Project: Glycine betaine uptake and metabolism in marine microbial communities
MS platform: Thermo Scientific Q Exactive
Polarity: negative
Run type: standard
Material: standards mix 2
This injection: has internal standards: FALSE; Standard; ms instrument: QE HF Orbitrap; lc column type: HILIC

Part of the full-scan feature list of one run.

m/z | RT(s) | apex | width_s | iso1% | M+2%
150.066 | 1119 | 4.0e5 | 9 | - | -
108.019 | 1119 | 3.7e5 | 5 | - | -
130.040 | 1119 | 3.7e5 | 8 | - | -
189.078 | 1119 | 3.3e5 | 9 | - | -
137.035 | 1119 | 3.1e5 | 4 | - | -
177.077 | 1119 | 3.0e5 | 5 | - | -
138.066 | 1119 | 2.7e5 | 7 | - | -
147.067 | 1119 | 2.7e5 | 7 | - | -
187.062 | 1119 | 2.4e5 | 12 | - | -
72.008 | 1119 | 2.2e5 | 6 | - | -
116.024 | 1119 | 2.0e5 | 11 | - | -
160.051 | 1119 | 1.7e5 | 9 | - | -
166.062 | 1119 | 1.7e5 | 18 | - | -
164.046 | 1119 | 1.6e5 | 13 | - | -
173.046 | 1119 | 1.5e5 | 16 | - | -
213.073 | 1119 | 1.5e5 | 8 | - | -
134.071 | 1119 | 1.2e5 | 14 | - | -
94.029 | 1119 | 1.2e5 | 9 | - | -
131.035 | 1120 | 5.9e5 | 14 | - | -
165.019 | 1120 | 1.4e5 | 9 | - | -
228.089 | 1120 | 1.0e5 | 12 | - | -
89.023 | 1122 | 8.3e4 | 10 | - | -
61.009 | 1124 | 1.6e5 | 8 | - | -
265.911 | 1124 | 1.2e5 | 12 | - | -
188.954 | 1124 | 1.2e5 | 24 | - | -
123.901 | 1126 | 1.0e5 | 32 | - | -
60.870 | 1127 | 5.6e5 | 12 | - | -
141.000 | 1127 | 9.6e4 | 20 | - | -
133.040 | 1128 | 1.8e5 | 18 | - | -
146.071 | 1128 | 1.7e5 | 19 | - | -
146.035 | 1128 | 1.6e5 | 23 | - | -
108.039 | 1128 | 1.6e5 | 9 | - | -
89.013 | 1128 | 1.3e5 | 9 | - | -
138.019 | 1128 | 7.9e4 | 8 | - | -
136.051 | 1129 | 5.8e5 | 4 | - | -
198.078 | 1129 | 1.5e5 | 14 | - | -
96.056 | 1129 | 1.1e5 | 17 | - | -
96.008 | 1129 | 8.6e4 | 4 | - | -
232.924 | 1131 | 1.0e5 | 8 | - | -
188.954 | 1131 | 8.5e4 | 9 | - | -
133.059 | 1132 | 1.1e5 | 8 | - | -
222.915 | 1132 | 1.3e5 | 15 | - | -
72.992 | 1133 | 1.2e5 | 8 | - | -
60.957 | 1134 | 2.4e5 | 21 | - | -
199.170 | 1137 | 6.9e4 | 9 | - | -
272.924 | 1138 | 1.1e5 | 21 | - | -
122.966 | 1138 | 9.8e4 | 8 | - | -
136.051 | 1140 | 6.4e5 | 5 | - | -
122.035 | 1140 | 5.9e5 | 5 | - | -
125.035 | 1140 | 2.8e5 | 5 | - | -
149.046 | 1140 | 2.5e5 | 5 | - | -
171.138 | 1140 | 1.1e5 | 8 | - | -
131.035 | 1141 | 9.3e5 | 5 | - | -
148.051 | 1141 | 8.6e5 | 5 | - | -
105.045 | 1141 | 7.4e5 | 4 | - | -
120.056 | 1141 | 7.2e5 | 5 | - | -
118.040 | 1141 | 7.1e5 | 5 | - | -
134.035 | 1141 | 7.0e5 | 6 | - | -
130.040 | 1141 | 6.6e5 | 5 | - | -
163.062 | 1141 | 6.4e5 | 6 | - | -
175.062 | 1141 | 5.5e5 | 5 | - | -
171.067 | 1141 | 5.5e5 | 5 | - | -
60.870 | 1141 | 5.3e5 | 20 | - | -
150.066 | 1141 | 5.1e5 | 11 | - | -
159.067 | 1141 | 4.3e5 | 5 | - | -
186.078 | 1141 | 4.2e5 | 5 | - | -
162.066 | 1141 | 4.0e5 | 4 | - | -
124.051 | 1141 | 4.0e5 | 5 | - | -
123.055 | 1141 | 3.9e5 | 11 | - | -
189.078 | 1141 | 3.8e5 | 5 | - | -
90.009 | 1141 | 3.7e5 | 6 | - | -
147.067 | 1141 | 3.5e5 | 5 | - | -
202.073 | 1141 | 3.3e5 | 4 | - | -
187.062 | 1141 | 2.6e5 | 6 | - | -
201.078 | 1141 | 2.6e5 | 4 | - | -
160.051 | 1141 | 2.5e5 | 11 | - | -
198.078 | 1141 | 2.5e5 | 11 | - | -
166.061 | 1141 | 2.0e5 | 11 | - | -
150.030 | 1141 | 1.7e5 | 9 | - | -
135.030 | 1141 | 1.6e5 | 7 | - | -
146.071 | 1141 | 1.5e5 | 5 | - | -
228.089 | 1141 | 1.5e5 | 9 | - | -
100.039 | 1141 | 1.4e5 | 15 | - | -
140.046 | 1141 | 1.3e5 | 5 | - | -
339.905 | 1142 | 1.5e5 | 50 | - | -
76.987 | 1143 | 1.9e5 | 9 | - | -
96.969 | 1144 | 1.4e5 | 35 | - | -
63.999 | 1144 | 1.3e5 | 8 | - | -
68.013 | 1146 | 6.5e5 | 12 | - | -
82.029 | 1146 | 5.8e5 | 11 | - | -
92.024 | 1147 | 7.9e5 | 4 | - | -
121.051 | 1147 | 7.4e5 | 4 | - | -
157.051 | 1147 | 6.1e5 | 4 | - | -
133.051 | 1147 | 4.8e5 | 4 | - | -
107.024 | 1147 | 4.6e5 | 5 | - | -
121.040 | 1147 | 4.1e5 | 4 | - | -
95.024 | 1147 | 3.6e5 | 12 | - | -
99.019 | 1147 | 3.1e5 | 8 | - | -
108.019 | 1147 | 3.0e5 | 16 | - | -
93.008 | 1147 | 2.9e5 | 9 | - | -
137.035 | 1147 | 2.6e5 | 8 | - | -
146.035 | 1147 | 2.3e5 | 10 | - | -
173.046 | 1147 | 2.3e5 | 15 | - | -
134.071 | 1147 | 2.1e5 | 10 | - | -
173.083 | 1147 | 1.9e5 | 9 | - | -
113.034 | 1147 | 1.8e5 | 12 | - | -
96.056 | 1147 | 1.6e5 | 9 | - | -
100.003 | 1147 | 1.2e5 | 8 | - | -
173.104 | 1148 | 7.4e4 | 8 | - | -
123.901 | 1149 | 1.2e5 | 13 | - | -
129.030 | 1149 | 7.7e4 | 18 | - | -
227.876 | 1150 | 2.1e5 | 42 | - | -
60.983 | 1151 | 8.7e5 | 10 | - | -
65.013 | 1151 | 8.6e5 | 6 | - | -
82.029 | 1151 | 3.8e5 | 6 | - | -
90.009 | 1151 | 1.9e5 | 4 | - | -
141.001 | 1151 | 1.1e5 | 9 | - | -
222.914 | 1151 | 1.1e5 | 6 | - | -
152.046 | 1152 | 1.3e5 | 8 | - | -
163.062 | 1153 | 4.9e5 | 6 | - | -
177.077 | 1153 | 2.1e5 | 4 | - | -
161.046 | 1154 | 1.5e5 | 6 | - | -
135.055 | 1154 | 1.1e5 | 5 | - | -
214.080 | 1155 | 2.0e5 | 25 | - | -
60.870 | 1156 | 5.8e5 | 8 | - | -
128.034 | 1157 | 7.6e4 | 9 | - | -
135.944 | 1158 | 8.3e4 | 9 | - | -
61.009 | 1159 | 1.6e5 | 6 | - | -
214.933 | 1160 | 1.3e5 | 9 | - | -
171.138 | 1160 | 9.7e4 | 25 | - | -
61.017 | 1161 | 6.0e5 | 10 | - | -
222.915 | 1161 | 1.4e5 | 20 | - | -
82.029 | 1162 | 3.9e5 | 9 | - | -
144.056 | 1162 | 1.9e5 | 19 | - | -
133.059 | 1162 | 1.6e5 | 17 | - | -
173.046 | 1162 | 1.5e5 | 11 | - | -
139.050 | 1162 | 1.1e5 | 11 | - | -
178.062 | 1162 | 1.1e5 | 9 | - | -
214.081 | 1164 | 1.8e5 | 9 | - | -
227.881 | 1164 | 1.7e5 | 19 | - | -
256.947 | 1164 | 9.8e4 | 13 | - | -
101.034 | 1164 | 7.7e4 | 8 | - | -
164.046 | 1165 | 1.7e5 | 17 | - | -
152.046 | 1165 | 1.7e5 | 11 | - | -
108.039 | 1165 | 1.5e5 | 8 | - | -
184.062 | 1165 | 1.1e5 | 22 | - | -
96.008 | 1167 | 1.6e5 | 10 | - | -
216.089 | 1167 | 1.4e5 | 17 | - | -
228.089 | 1167 | 1.2e5 | 8 | - | -
61.002 | 1167 | 4.1e5 | 5 | - | -
60.869 | 1168 | 6.3e5 | 11 | - | -
134.981 | 1169 | 1.3e5 | 37 | - | -
61.043 | 1169 | 1.1e5 | 6 | - | -
164.082 | 1169 | 8.9e4 | 15 | - | -
188.954 | 1170 | 1.3e5 | 28 | - | -
61.009 | 1170 | 1.3e5 | 12 | - | -
114.935 | 1170 | 1.3e5 | 70 | - | -
63.999 | 1170 | 1.2e5 | 9 | - | -
100.003 | 1170 | 9.0e4 | 7 | - | -
272.924 | 1171 | 1.0e5 | 5 | - | -
214.933 | 1171 | 8.3e4 | 9 | - | -
60.979 | 1172 | 1.5e5 | 11 | - | -
129.091 | 1172 | 1.2e5 | 9 | - | -
60.870 | 1173 | 5.6e5 | 14 | - | -
173.082 | 1173 | 1.4e5 | 17 | - | -
88.003 | 1173 | 1.2e5 | 53 | - | -
165.019 | 1173 | 1.2e5 | 10 | - | -
133.984 | 1173 | 1.1e5 | 41 | - | -
148.051 | 1174 | 7.6e5 | 5 | - | -
136.051 | 1174 | 7.2e5 | 5 | - | -
82.029 | 1174 | 6.6e5 | 4 | - | -
95.024 | 1174 | 5.0e5 | 5 | - | -
81.045 | 1174 | 4.4e5 | 12 | - | -
66.009 | 1174 | 4.2e5 | 13 | - | -
113.035 | 1174 | 1.5e5 | 13 | - | -
190.073 | 1174 | 1.4e5 | 17 | - | -
89.023 | 1174 | 9.2e4 | 13 | - | -
61.017 | 1175 | 9.0e5 | 15 | - | -
72.008 | 1175 | 1.4e5 | 113 | - | -
112.039 | 1175 | 8.8e4 | 9 | - | -
256.911 | 1176 | 1.6e5 | 21 | - | -
265.910 | 1178 | 1.6e5 | 33 | - | -
60.982 | 1179 | 9.7e5 | 7 | - | -
100.039 | 1179 | 1.6e5 | 32 | - | -
76.987 | 1179 | 1.4e5 | 9 | - | -
102.027 | 1180 | 1.4e5 | 31 | - | -
105.935 | 1181 | 1.3e5 | 17 | - | -
135.944 | 1181 | 1.1e5 | 21 | - | -
66.009 | 1182 | 4.8e5 | 12 | - | -
67.029 | 1182 | 1.8e5 | 13 | - | -
339.904 | 1182 | 1.6e5 | 13 | - | -
96.008 | 1182 | 1.2e5 | 11 | - | -
190.974 | 1183 | 1.8e5 | 69 | - | -
80.011 | 1183 | 9.5e4 | 10 | - | -
171.138 | 1184 | 7.9e4 | 21 | - | -
110.043 | 1185 | 1.3e5 | 12 | - | -
76.969 | 1185 | 1.2e5 | 20 | - | -
65.013 | 1185 | 8.4e5 | 13 | - | -
97.040 | 1185 | 2.5e5 | 18 | - | -
94.003 | 1185 | 1.4e5 | 12 | - | -
134.071 | 1185 | 1.2e5 | 31 | - | -
165.077 | 1185 | 1.1e5 | 12 | - | -
163.062 | 1188 | 9.6e5 | 4 | - | -
68.013 | 1188 | 9.4e5 | 9 | - | -
92.024 | 1188 | 9.2e5 | 4 | - | -
131.035 | 1188 | 9.1e5 | 5 | - | -
118.040 | 1188 | 8.2e5 | 5 | - | -
120.056 | 1188 | 8.1e5 | 5 | - | -
130.040 | 1188 | 7.7e5 | 5 | - | -
121.051 | 1188 | 7.4e5 | 5 | - | -
134.035 | 1188 | 7.3e5 | 5 | - | -
150.066 | 1188 | 7.3e5 | 4 | - | -
171.067 | 1188 | 6.9e5 | 5 | - | -
105.045 | 1188 | 6.6e5 | 8 | - | -
133.051 | 1188 | 6.4e5 | 5 | - | -
159.067 | 1188 | 6.3e5 | 6 | - | -
157.051 | 1188 | 6.1e5 | 5 | - | -
107.024 | 1188 | 5.9e5 | 4 | - | -
82.029 | 1188 | 5.8e5 | 13 | - | -
95.024 | 1188 | 5.3e5 | 4 | - | -
123.055 | 1188 | 5.3e5 | 7 | - | -
175.062 | 1188 | 5.0e5 | 5 | - | -
108.019 | 1188 | 5.0e5 | 8 | - | -
82.040 | 1188 | 4.9e5 | 7 | - | -
124.051 | 1188 | 4.7e5 | 4 | - | -
110.035 | 1188 | 4.7e5 | 4 | - | -
177.077 | 1188 | 4.6e5 | 4 | - | -
93.008 | 1188 | 4.4e5 | 4 | - | -
147.067 | 1188 | 4.3e5 | 8 | - | -
162.067 | 1188 | 4.3e5 | 5 | - | -
90.009 | 1188 | 4.2e5 | 8 | - | -
172.062 | 1188 | 4.2e5 | 4 | - | -
121.040 | 1188 | 4.0e5 | 5 | - | -
189.078 | 1188 | 3.9e5 | 7 | - | -
149.046 | 1188 | 3.6e5 | 5 | - | -
161.046 | 1188 | 3.4e5 | 8 | - | -
198.078 | 1188 | 3.3e5 | 7 | - | -
119.024 | 1188 | 3.3e5 | 7 | - | -
137.035 | 1188 | 3.2e5 | 7 | - | -
187.062 | 1188 | 2.9e5 | 20 | - | -
138.066 | 1188 | 2.9e5 | 13 | - | -
173.046 | 1188 | 2.8e5 | 7 | - | -
133.040 | 1188 | 2.8e5 | 4 | - | -
202.073 | 1188 | 2.7e5 | 9 | - | -
191.057 | 1188 | 2.7e5 | 6 | - | -
144.056 | 1188 | 2.6e5 | 9 | - | -
216.089 | 1188 | 2.6e5 | 6 | - | -
146.035 | 1188 | 2.5e5 | 5 | - | -
116.024 | 1188 | 2.5e5 | 8 | - | -
164.046 | 1188 | 2.4e5 | 14 | - | -
201.078 | 1188 | 2.3e5 | 8 | - | -
173.083 | 1188 | 2.2e5 | 10 | - | -
152.046 | 1188 | 2.2e5 | 19 | - | -
146.072 | 1188 | 2.1e5 | 12 | - | -
160.051 | 1188 | 2.1e5 | 12 | - | -
135.055 | 1188 | 2.0e5 | 7 | - | -
94.029 | 1188 | 2.0e5 | 12 | - | -
190.073 | 1188 | 1.9e5 | 25 | - | -
123.019 | 1188 | 1.9e5 | 6 | - | -
210.078 | 1188 | 1.7e5 | 8 | - | -
205.073 | 1188 | 1.7e5 | 8 | - | -
69.008 | 1188 | 1.6e5 | 10 | - | -
193.073 | 1188 | 1.6e5 | 11 | - | -
158.046 | 1188 | 1.6e5 | 7 | - | -
162.078 | 1188 | 1.5e5 | 8 | - | -
96.056 | 1188 | 1.5e5 | 6 | - | -
135.030 | 1188 | 1.5e5 | 5 | - | -
138.030 | 1188 | 1.3e5 | 5 | - | -
84.008 | 1188 | 1.1e5 | 35 | - | -
98.035 | 1188 | 1.1e5 | 13 | - | -
60.957 | 1189 | 3.3e5 | 26 | - | -
228.089 | 1189 | 1.7e5 | 6 | - | -
184.062 | 1189 | 1.5e5 | 8 | - | -
89.013 | 1189 | 1.4e5 | 9 | - | -
165.019 | 1190 | 1.2e5 | 16 | - | -
188.954 | 1192 | 1.3e5 | 13 | - | -
61.998 | 1193 | 1.6e5 | 7 | - | -
222.915 | 1194 | 1.2e5 | 23 | - | -
245.914 | 1194 | 9.6e4 | 8 | - | -
61.027 | 1195 | 1.9e5 | 10 | - | -
60.870 | 1196 | 6.0e5 | 11 | - | -
256.947 | 1196 | 1.1e5 | 30 | - | -
135.944 | 1198 | 1.3e5 | 6 | - | -
339.905 | 1199 | 9.1e4 | 6 | - | -
227.880 | 1200 | 1.7e5 | 9 | - | -
272.925 | 1200 | 1.4e5 | 58 | - | -
171.138 | 1200 | 1.1e5 | 10 | - | -
102.027 | 1200 | 8.0e4 | 8 | - | -
140.046 | 1201 | 1.3e5 | 11 | - | -
107.037 | 1201 | 1.3e5 | 6 | - | -
131.035 | 1202 | 5.7e5 | 12 | - | -
121.040 | 1202 | 3.2e5 | 9 | - | -
187.062 | 1202 | 2.3e5 | 8 | - | -
137.035 | 1202 | 2.0e5 | 15 | - | -
133.040 | 1202 | 1.9e5 | 23 | - | -
166.062 | 1202 | 1.7e5 | 11 | - | -
172.062 | 1202 | 1.6e5 | 30 | - | -
198.078 | 1202 | 1.6e5 | 9 | - | -
96.056 | 1202 | 1.4e5 | 5 | - | -
173.083 | 1202 | 1.4e5 | 7 | - | -
139.050 | 1202 | 1.3e5 | 9 | - | -
72.992 | 1202 | 1.3e5 | 11 | - | -
164.046 | 1202 | 1.2e5 | 7 | - | -
96.008 | 1202 | 1.2e5 | 17 | - | -
102.055 | 1202 | 8.8e4 | 9 | - | -
94.029 | 1202 | 8.5e4 | 10 | - | -
60.870 | 1203 | 5.4e5 | 13 | - | -
157.012 | 1203 | 9.2e4 | 7 | - | -
93.008 | 1203 | 1.8e5 | 22 | - | -
116.024 | 1203 | 1.8e5 | 11 | - | -
119.024 | 1203 | 1.7e5 | 7 | - | -
144.056 | 1203 | 1.4e5 | 5 | - | -
76.969 | 1204 | 1.5e5 | 28 | - | -
100.039 | 1204 | 1.0e5 | 10 | - | -
61.999 | 1205 | 1.3e5 | 8 | - | -
203.928 | 1205 | 9.9e4 | 5 | - | -
65.997 | 1206 | 2.7e5 | 16 | - | -
112.998 | 1206 | 1.5e5 | 12 | - | -
65.013 | 1208 | 5.9e5 | 20 | - | -
66.009 | 1208 | 4.0e5 | 13 | - | -
67.029 | 1208 | 1.3e5 | 6 | - | -
123.901 | 1208 | 8.8e4 | 9 | - | -
174.974 | 1208 | 7.0e4 | 8 | - | -
60.978 | 1209 | 1.7e5 | 22 | - | -
61.009 | 1210 | 1.4e5 | 29 | - | -
135.055 | 1212 | 1.3e5 | 8 | - | -
205.073 | 1212 | 8.6e4 | 5 | - | -
120.056 | 1213 | 5.4e5 | 9 | - | -
105.045 | 1213 | 5.0e5 | 5 | - | -
118.040 | 1213 | 4.1e5 | 9 | - | -
159.067 | 1213 | 3.5e5 | 11 | - | -
147.067 | 1213 | 3.2e5 | 7 | - | -
173.046 | 1213 | 2.0e5 | 13 | - | -
144.056 | 1213 | 1.9e5 | 6 | - | -
146.071 | 1213 | 1.7e5 | 20 | - | -
87.019 | 1213 | 1.7e5 | 33 | - | -
146.035 | 1213 | 1.7e5 | 19 | - | -
161.046 | 1213 | 1.6e5 | 18 | - | -
150.030 | 1213 | 1.4e5 | 16 | - | -
201.078 | 1213 | 1.1e5 | 7 | - | -
203.093 | 1213 | 1.1e5 | 7 | - | -
178.062 | 1213 | 9.9e4 | 6 | - | -
130.040 | 1214 | 4.3e5 | 7 | - | -
157.051 | 1214 | 3.8e5 | 6 | - | -
133.051 | 1214 | 3.2e5 | 7 | - | -
75.993 | 1214 | 3.0e5 | 112 | - | -
186.078 | 1214 | 2.8e5 | 9 | - | -
119.024 | 1214 | 2.0e5 | 20 | - | -
227.881 | 1214 | 1.5e5 | 10 | - | -
248.922 | 1214 | 8.6e4 | 9 | - | -
196.062 | 1214 | 6.8e4 | 5 | - | -
61.017 | 1215 | 7.1e5 | 16 | - | -
134.071 | 1215 | 1.0e5 | 9 | - | -
304.921 | 1216 | 1.5e5 | 7 | - | -
113.035 | 1216 | 1.1e5 | 8 | - | -
133.059 | 1216 | 9.6e4 | 7 | - | -
206.952 | 1217 | 1.1e5 | 21 | - | -
114.935 | 1218 | 1.0e5 | 14 | - | -
198.956 | 1220 | 1.1e5 | 8 | - | -
80.011 | 1220 | 1.0e5 | 5 | - | -
135.944 | 1220 | 9.3e4 | 20 | - | -
61.027 | 1221 | 2.6e5 | 70 | - | -
133.984 | 1221 | 1.4e5 | 24 | - | -
88.003 | 1221 | 1.2e5 | 9 | - | -
118.040 | 1222 | 4.7e5 | 9 | - | -
171.067 | 1222 | 4.1e5 | 9 | - | -
198.078 | 1222 | 1.6e5 | 17 | - | -
201.078 | 1222 | 1.5e5 | 6 | - | -
89.023 | 1222 | 1.1e5 | 17 | - | -
222.915 | 1222 | 8.6e4 | 16 | - | -
68.013 | 1223 | 8.4e5 | 7 | - | -
145.051 | 1223 | 8.3e5 | 9 | - | -
136.051 | 1223 | 6.2e5 | 8 | - | -
122.035 | 1223 | 5.1e5 | 9 | - | -
134.035 | 1223 | 5.0e5 | 9 | - | -
95.024 | 1223 | 4.7e5 | 8 | - | -
130.040 | 1223 | 4.3e5 | 9 | - | -
123.055 | 1223 | 3.4e5 | 30 | - | -
107.024 | 1223 | 3.1e5 | 8 | - | -
113.035 | 1223 | 2.1e5 | 8 | - | -
173.082 | 1223 | 1.6e5 | 11 | - | -
140.046 | 1223 | 1.4e5 | 15 | - | -
96.056 | 1223 | 1.1e5 | 19 | - | -
129.091 | 1223 | 1.0e5 | 10 | - | -
188.057 | 1223 | 6.9e4 | 6 | - | -
112.998 | 1224 | 1.3e5 | 22 | - | -
102.027 | 1224 | 1.3e5 | 18 | - | -
89.013 | 1224 | 1.1e5 | 7 | - | -
133.059 | 1224 | 1.1e5 | 7 | - | -
165.078 | 1224 | 8.3e4 | 8 | - | -
61.017 | 1225 | 8.0e5 | 14 | - | -
134.071 | 1225 | 8.8e4 | 5 | - | -
82.029 | 1226 | 5.8e5 | 8 | - | -
124.051 | 1226 | 3.4e5 | 8 | - | -
61.004 | 1226 | 2.9e5 | 9 | - | -
172.976 | 1226 | 2.7e5 | 35 | - | -
152.046 | 1226 | 2.0e5 | 16 | - | -
256.911 | 1226 | 1.5e5 | 29 | - | -
144.056 | 1226 | 1.4e5 | 18 | - | -
94.029 | 1226 | 1.2e5 | 6 | - | -
